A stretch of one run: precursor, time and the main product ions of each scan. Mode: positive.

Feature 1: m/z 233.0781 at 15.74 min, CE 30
m/z           Intensität
===========================
233.0780      899
214.6221      548
214.6123      525
214.2930      999
167.7318      321
159.3419      371
142.7306      350
142.5827      315
123.1801      320
106.6795      324
97.1674       289
75.2227       281
59.1919       305
50.9137       279

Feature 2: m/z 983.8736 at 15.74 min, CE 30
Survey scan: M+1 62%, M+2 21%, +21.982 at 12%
m/z           Intensität
===========================
401.3516      272
384.3250      999
367.2995      43
355.2990      125
302.7963      86
105.0700      55

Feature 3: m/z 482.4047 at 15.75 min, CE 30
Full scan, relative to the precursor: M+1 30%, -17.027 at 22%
m/z           Intensität
===========================
419.2893      311
417.3535      266
379.7431      276
302.7851      999
137.0107      252
133.0857      389
111.0115      263
89.0601       718
67.0318       229
61.0596       223

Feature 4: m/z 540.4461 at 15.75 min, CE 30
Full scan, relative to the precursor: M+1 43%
m/z           Intensität
===========================
525.0900      331
421.6532      357
363.0547      390
324.3479      377
302.7851      999
267.2815      344
199.8933      348
147.1149      341
133.1072      376
133.0857      891
89.0601       749
64.8895       358
62.0923       406
53.9057       369

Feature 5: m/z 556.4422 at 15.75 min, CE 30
m/z           Intensität
===========================
302.7840      999
260.0012      201
226.2745      216
195.0695      214
194.8373      208
152.0864      223
133.0856      427
89.0599       317
69.9669       220
62.0432       193

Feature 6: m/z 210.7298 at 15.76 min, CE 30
m/z           Intensität
===========================
170.0650      148
169.8955      141
153.0907      294
151.0753      224
149.0596      999
147.0499      154
128.0193      332
123.0805      222
118.0948      138
105.0338      447

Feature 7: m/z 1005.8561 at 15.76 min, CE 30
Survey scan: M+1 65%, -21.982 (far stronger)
m/z           Intensität
===========================
1005.8563     999
956.8833      176
845.5277      193
705.5899      355
377.0363      171
315.9107      161
307.8186      154
302.7926      566
129.9596      166

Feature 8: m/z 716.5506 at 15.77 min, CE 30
m/z           Intensität
===========================
631.8574      417
452.9515      376
388.3470      458
387.3439      959
386.3400      999
384.3254      502
380.9615      513
302.7834      428
280.8458      378
233.0498      360
210.0671      367
143.9983      367
133.0858      411
89.0602       483

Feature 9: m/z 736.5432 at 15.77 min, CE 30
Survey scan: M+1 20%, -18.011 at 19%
m/z           Intensität
===========================
703.6516      378
698.4183      206
468.3088      188
339.9822      214
304.0054      204
302.7896      999
157.0907      153
153.9437      195
74.0969       676

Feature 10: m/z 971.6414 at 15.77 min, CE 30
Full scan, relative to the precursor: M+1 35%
m/z           Intensität
===========================
703.6848      225
652.5984      999
625.6816      217
622.4839      223
302.7980      753
302.7771      267
298.8302      218
141.8411      203
82.9555       195
79.9658       196
68.9921       176

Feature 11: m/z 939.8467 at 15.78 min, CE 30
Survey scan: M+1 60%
m/z           Intensität
===========================
617.5023      234
569.2499      240
520.8087      225
456.3712      212
384.3247      681
364.8397      237
358.3096      999
302.7878      762
273.8968      238
202.0444      222
101.9799      193
101.9158      198
71.9628       190

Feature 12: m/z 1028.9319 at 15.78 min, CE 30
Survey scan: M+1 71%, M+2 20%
m/z           Intensität
===========================
883.7392      52
701.8479      85
663.7812      55
594.9193      45
504.5869      49
503.8332      50
401.3514      512
384.3253      999
355.2996      106
314.2823      51
302.7994      95
218.8051      49
122.0961      48

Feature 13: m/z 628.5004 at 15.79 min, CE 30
m/z           Intensität
===========================
302.7950      108
280.2633      178
264.2684      55
262.2523      999
250.2527      122
133.0856      83
89.0600       97

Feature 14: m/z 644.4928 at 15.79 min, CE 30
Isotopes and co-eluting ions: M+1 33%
m/z           Intensität
===========================
302.7895      999
236.8126      325
163.0488      338
128.1706      328
89.0599       881

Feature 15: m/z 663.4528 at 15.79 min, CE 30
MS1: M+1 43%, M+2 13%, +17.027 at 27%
m/z           Intensität
===========================
551.3265      123
495.2646      490
439.2024      166
428.9333      85
381.3834      999
375.7946      82
370.7858      95
364.3574      239
308.7178      94
302.7995      333
287.3227      81
161.8983      91
100.1123      189
70.0540       88

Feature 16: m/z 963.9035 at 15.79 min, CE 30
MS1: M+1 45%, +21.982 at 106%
m/z           Intensität
===========================
880.8005      99
702.0677      129
698.4648      92
645.6304      487
486.7222      89
381.3832      999
364.3560      221
302.8039      200
302.7828      315
100.1122      265

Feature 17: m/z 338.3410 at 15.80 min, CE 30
m/z           Intensität
===========================
316.9779      730
206.1437      676
173.2147      750
98.9392       687
61.9943       999

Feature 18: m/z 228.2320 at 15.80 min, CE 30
m/z           Intensität
===========================
228.2319      999
149.0597      311
144.1377      64
138.9732      64
126.0240      57
88.8727       58
84.9599       59
82.1030       59
70.9311       58
61.9764       54
55.0086       60

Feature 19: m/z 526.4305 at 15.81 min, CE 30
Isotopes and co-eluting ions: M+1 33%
m/z           Intensität
===========================
514.7849      150
375.7100      160
368.7808      151
347.3890      163
302.7956      386
246.8196      174
227.8231      155
210.9538      999
210.9409      501
168.0235      159
133.0857      569
89.0600       635
62.0749       240
61.0776       137

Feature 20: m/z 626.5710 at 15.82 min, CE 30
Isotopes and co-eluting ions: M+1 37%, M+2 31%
m/z           Intensität
===========================
542.2651      328
353.3042      460
340.2577      297
313.2729      465
302.7861      395
287.0645      322
238.9638      287
213.9796      999
213.9666      741
147.0891      303
103.0500      301
62.0004       308

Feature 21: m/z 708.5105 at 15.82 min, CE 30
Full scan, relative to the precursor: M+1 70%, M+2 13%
m/z           Intensität
===========================
643.3030      170
551.3264      542
533.4181      179
495.2644      999
449.0818      208
302.8014      327
302.7813      357
207.0389      171
183.9378      198
115.1331      161
77.9820       182
74.0993       179
70.0417       151
64.9110       170

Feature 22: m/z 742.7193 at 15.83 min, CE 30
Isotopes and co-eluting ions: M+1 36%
m/z           Intensität
===========================
707.6533      213
386.3394      170
368.7444      193
302.8025      517
302.7803      515
301.6950      175
277.9337      198
254.0941      169
159.8658      162
125.8693      144
94.9462       162
88.9166       172
74.0969       999
52.9588       150

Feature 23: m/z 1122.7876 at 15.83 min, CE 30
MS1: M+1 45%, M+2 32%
m/z           Intensität
===========================
1082.5706     152
986.9722      120
903.2188      131
707.7192      147
522.3532      122
438.7544      120
302.8154      126
302.7893      508
278.2843      147
264.2680      999
193.0256      126
165.2137      120
165.0429      97
159.8833      109

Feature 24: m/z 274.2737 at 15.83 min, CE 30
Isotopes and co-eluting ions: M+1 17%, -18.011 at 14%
m/z           Intensität
===========================
274.2734      999
233.0762      23
211.8125      156
122.0161      21
73.0185       22
62.0409       27

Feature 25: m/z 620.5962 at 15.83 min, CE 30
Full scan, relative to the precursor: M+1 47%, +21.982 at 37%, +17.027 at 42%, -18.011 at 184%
m/z           Intensität
===========================
530.2845      115
476.6870      130
409.3550      102
362.3092      123
302.8001      350
302.7785      217
300.7526      111
278.0912      109
262.2526      999
257.8677      114
159.9858      126
146.9415      120
83.0813       114
72.1068       107

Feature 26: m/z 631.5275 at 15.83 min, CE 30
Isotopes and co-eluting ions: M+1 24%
m/z           Intensität
===========================
631.5273      669
606.9568      567
302.8041      729
302.7861      999
278.2955      502
266.2839      534
82.0112       639
57.0860       578
50.0461       492

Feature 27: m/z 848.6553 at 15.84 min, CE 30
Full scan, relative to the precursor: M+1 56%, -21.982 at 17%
m/z           Intensität
===========================
302.8016      76
302.7814      66
184.0731      999
86.0967       55

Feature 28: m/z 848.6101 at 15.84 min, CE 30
m/z           Intensität
===========================
701.3478      53
585.2791      40
302.7967      132
184.0730      999
86.0967       55

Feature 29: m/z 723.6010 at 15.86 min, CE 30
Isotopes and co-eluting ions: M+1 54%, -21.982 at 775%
m/z           Intensität
===========================
723.5995      999
701.7215      75
524.9432      56
495.2653      99
302.7892      223
180.1240      57
134.9389      48
120.1433      49
85.9524       45
83.1180       53

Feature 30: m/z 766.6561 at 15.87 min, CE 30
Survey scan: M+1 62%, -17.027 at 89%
m/z           Intensität
===========================
701.3821      83
676.9769      81
513.8726      70
442.8267      74
302.7993      107
282.2786      116
264.2682      999
252.2689      96
193.9804      66
134.8508      66
72.0459       71

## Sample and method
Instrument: Thermo Q Exactive HF-X Orbitrap
Run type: pooled QC
Method: data-dependent MS2, positive mode
This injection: material: Hep3B Cells; chromatography: Reversed phase; Thermo Accucore C30 (150 x 2.1mm,2.6um)
Dataset: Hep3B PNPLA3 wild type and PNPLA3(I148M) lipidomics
